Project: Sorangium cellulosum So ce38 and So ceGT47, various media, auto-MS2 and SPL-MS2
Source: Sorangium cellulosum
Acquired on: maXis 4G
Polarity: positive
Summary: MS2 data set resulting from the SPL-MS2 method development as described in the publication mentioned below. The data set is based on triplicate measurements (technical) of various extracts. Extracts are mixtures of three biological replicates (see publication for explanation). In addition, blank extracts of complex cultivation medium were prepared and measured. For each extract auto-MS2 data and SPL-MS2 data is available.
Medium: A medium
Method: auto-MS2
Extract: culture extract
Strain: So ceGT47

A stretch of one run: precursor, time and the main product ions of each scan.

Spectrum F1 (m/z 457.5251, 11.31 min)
159.118 [56] | 169.101 [61] | 173.132 [55] | 184.121 [43] | 185.132 [60] | 199.113 [41] | 199.148 [65] | 211.147 [71] | 223.148 [47] | 225.163 [57] | 239.180 [79] | 251.180 [52] | 297.184 [43] | 315.198 [49] | 343.188 [62] | 353.213 [48] | 439.281 [100] | 440.293 [49]

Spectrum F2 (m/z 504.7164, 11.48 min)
159.115 [7] | 160.097 [100] | 161.101 [11] | 202.108 [18] | 229.159 [7] | 245.154 [7] | 261.220 [13] | 262.253 [14] | 269.225 [8] | 270.168 [14] | 296.233 [11] | 308.187 [7] | 350.233 [12] | 398.341 [9] | 486.354 [23] | 487.359 [16]

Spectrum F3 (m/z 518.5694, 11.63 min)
184.074 [100] | 185.077 [9] | 250.125 [14] | 258.109 [9] | 266.121 [5] | 268.137 [9] | 296.133 [7] | 335.257 [13] | 372.201 [7] | 440.276 [7] | 482.234 [16] | 483.238 [9] | 500.243 [7] | 500.314 [14] | 501.316 [8]

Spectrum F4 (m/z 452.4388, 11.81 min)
280.263 [16] | 281.267 [4] | 311.258 [100] | 312.261 [24]

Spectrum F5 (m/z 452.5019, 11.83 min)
237.222 [4] | 280.264 [15] | 281.266 [4] | 311.258 [100] | 312.261 [23]

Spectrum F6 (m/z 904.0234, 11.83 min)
216.064 [4] | 280.263 [4] | 311.258 [63] | 312.261 [13] | 391.224 [7] | 392.227 [3] | 434.265 [24] | 435.269 [6] | 452.277 [100] | 453.279 [27] | 454.283 [4]

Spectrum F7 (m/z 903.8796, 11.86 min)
216.063 [4] | 280.265 [5] | 311.257 [52] | 312.262 [9] | 391.224 [8] | 434.265 [22] | 435.267 [3] | 452.276 [100] | 453.280 [23] | 454.281 [6] | 455.283 [4]

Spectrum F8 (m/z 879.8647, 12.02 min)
216.063 [4] | 299.258 [55] | 300.262 [10] | 379.223 [11] | 422.265 [23] | 423.268 [7] | 440.276 [100] | 441.279 [29] | 442.281 [5]

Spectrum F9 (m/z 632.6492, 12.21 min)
222.094 [11] | 250.126 [100] | 251.128 [16] | 252.123 [8] | 278.121 [24] | 296.131 [7] | 354.187 [6] | 396.197 [9] | 414.209 [6] | 424.193 [9] | 442.203 [16] | 460.214 [17] | 461.215 [7] | 560.315 [10] | 578.330 [11] | 596.339 [26] | 597.342 [9] | 614.350 [13]

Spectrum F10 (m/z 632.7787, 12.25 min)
222.095 [15] | 250.126 [100] | 251.129 [14] | 252.123 [5] | 278.121 [29] | 396.198 [8] | 414.208 [6] | 424.194 [9] | 442.204 [21] | 443.207 [7] | 460.213 [12] | 560.318 [12] | 578.329 [13] | 579.333 [7] | 596.340 [26] | 597.341 [9] | 614.351 [14] | 615.354 [6]

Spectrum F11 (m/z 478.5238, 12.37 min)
216.064 [4] | 263.237 [4] | 306.279 [17] | 307.283 [4] | 337.274 [100] | 338.277 [27] | 339.280 [4]

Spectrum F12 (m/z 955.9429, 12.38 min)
216.064 [3] | 306.279 [5] | 337.273 [55] | 338.277 [13] | 417.239 [4] | 460.282 [20] | 461.284 [6] | 478.293 [100] | 479.296 [28] | 480.298 [4]

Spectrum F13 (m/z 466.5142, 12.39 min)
216.063 [5] | 233.224 [4] | 251.235 [5] | 294.277 [13] | 295.283 [5] | 325.273 [100] | 326.278 [24] | 327.277 [4] | 460.281 [4]

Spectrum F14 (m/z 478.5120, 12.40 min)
216.063 [4] | 263.238 [4] | 306.279 [15] | 307.282 [4] | 337.274 [100] | 338.277 [24] | 339.278 [3]

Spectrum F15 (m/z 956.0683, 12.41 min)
216.064 [3] | 306.278 [6] | 337.274 [56] | 338.276 [19] | 417.239 [5] | 460.282 [17] | 461.284 [8] | 478.292 [100] | 479.295 [27] | 480.298 [4] | 520.339 [4]

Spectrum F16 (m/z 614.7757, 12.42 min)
250.126 [100] | 251.129 [20] | 252.123 [7] | 266.120 [7] | 268.136 [9] | 278.120 [22] | 279.123 [6] | 354.188 [12] | 372.199 [12] | 396.198 [8] | 414.209 [9] | 442.203 [8] | 460.214 [20] | 560.319 [10] | 578.329 [21] | 579.331 [7] | 596.339 [31] | 597.343 [10]

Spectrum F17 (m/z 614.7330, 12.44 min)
250.126 [100] | 251.129 [15] | 266.121 [6] | 268.137 [7] | 278.121 [23] | 296.130 [7] | 354.188 [14] | 372.198 [13] | 396.198 [9] | 414.209 [6] | 442.205 [9] | 460.215 [20] | 461.217 [6] | 520.338 [16] | 578.330 [20] | 579.332 [6] | 596.339 [34] | 597.342 [14]

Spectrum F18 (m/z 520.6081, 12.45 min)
184.074 [100] | 185.077 [6] | 258.111 [10] | 337.273 [10] | 338.277 [4] | 502.329 [18] | 503.331 [5]

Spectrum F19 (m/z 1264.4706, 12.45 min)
250.127 [3] | 460.214 [3] | 578.329 [9] | 579.332 [3] | 596.340 [67] | 597.343 [28] | 598.342 [7] | 614.351 [100] | 615.354 [40] | 616.353 [10]

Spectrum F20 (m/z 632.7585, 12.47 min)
250.127 [100] | 251.129 [15] | 268.136 [7] | 278.121 [24] | 354.188 [13] | 372.198 [12] | 396.198 [7] | 414.209 [8] | 442.204 [12] | 460.215 [19] | 461.218 [6] | 560.318 [8] | 578.330 [22] | 579.332 [9] | 596.341 [35] | 597.343 [15] | 614.351 [28] | 615.354 [13]

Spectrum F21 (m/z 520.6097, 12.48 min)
184.074 [100] | 185.077 [6] | 250.127 [7] | 258.109 [13] | 278.120 [5] | 337.273 [13] | 354.190 [5] | 460.212 [7] | 502.329 [19] | 503.329 [6]

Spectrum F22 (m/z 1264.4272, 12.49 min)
250.126 [5] | 460.213 [4] | 490.260 [4] | 520.339 [8] | 521.343 [6] | 560.314 [7] | 578.331 [11] | 579.331 [4] | 596.339 [65] | 597.341 [27] | 598.341 [9] | 614.350 [100] | 615.354 [44] | 616.352 [11] | 617.353 [3] | 904.318 [5]

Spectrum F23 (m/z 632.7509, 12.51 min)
250.126 [100] | 251.129 [17] | 266.121 [7] | 268.136 [7] | 278.121 [21] | 354.188 [10] | 372.198 [9] | 396.198 [11] | 414.209 [7] | 442.203 [12] | 460.214 [19] | 560.316 [10] | 578.329 [21] | 579.333 [7] | 596.339 [39] | 597.343 [15] | 614.349 [29] | 615.353 [11]

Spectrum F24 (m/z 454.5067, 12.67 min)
239.237 [5] | 257.248 [12] | 282.280 [4] | 299.259 [3] | 313.274 [100] | 314.276 [26] | 315.281 [5]

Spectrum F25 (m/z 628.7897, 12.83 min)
250.126 [100] | 251.128 [16] | 278.120 [16] | 368.206 [17] | 386.215 [14] | 410.212 [10] | 411.218 [12] | 414.210 [8] | 428.224 [10] | 456.219 [10] | 474.231 [23] | 486.266 [8] | 574.334 [15] | 592.343 [20] | 593.345 [9] | 594.338 [10] | 610.354 [39] | 611.356 [8]

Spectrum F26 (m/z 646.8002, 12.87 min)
250.126 [100] | 251.130 [15] | 264.142 [10] | 266.121 [9] | 268.137 [9] | 278.120 [16] | 368.202 [13] | 386.213 [20] | 410.213 [10] | 456.220 [18] | 474.230 [19] | 574.333 [12] | 592.345 [27] | 593.346 [12] | 610.355 [35] | 611.359 [18] | 628.365 [21] | 629.368 [13]

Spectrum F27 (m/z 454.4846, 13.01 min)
173.020 [4] | 239.238 [5] | 282.279 [21] | 283.282 [6] | 313.273 [100] | 314.277 [31] | 315.281 [3]

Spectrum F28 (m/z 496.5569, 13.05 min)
184.074 [100] | 185.077 [5] | 258.111 [10] | 313.272 [11] | 314.275 [5] | 478.327 [14] | 479.331 [4]

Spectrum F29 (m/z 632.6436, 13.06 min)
222.095 [17] | 250.126 [100] | 251.130 [15] | 278.121 [25] | 279.125 [8] | 354.186 [18] | 372.197 [11] | 380.203 [9] | 424.192 [8] | 442.203 [17] | 454.242 [10] | 460.215 [15] | 496.340 [10] | 560.318 [9] | 578.327 [18] | 596.340 [17] | 614.351 [26] | 615.349 [9]

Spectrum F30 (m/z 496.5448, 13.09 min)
184.073 [100] | 185.076 [5] | 258.110 [9] | 313.274 [18] | 314.278 [6] | 471.269 [6] | 473.292 [5] | 478.328 [20] | 479.332 [6] | 480.332 [5]
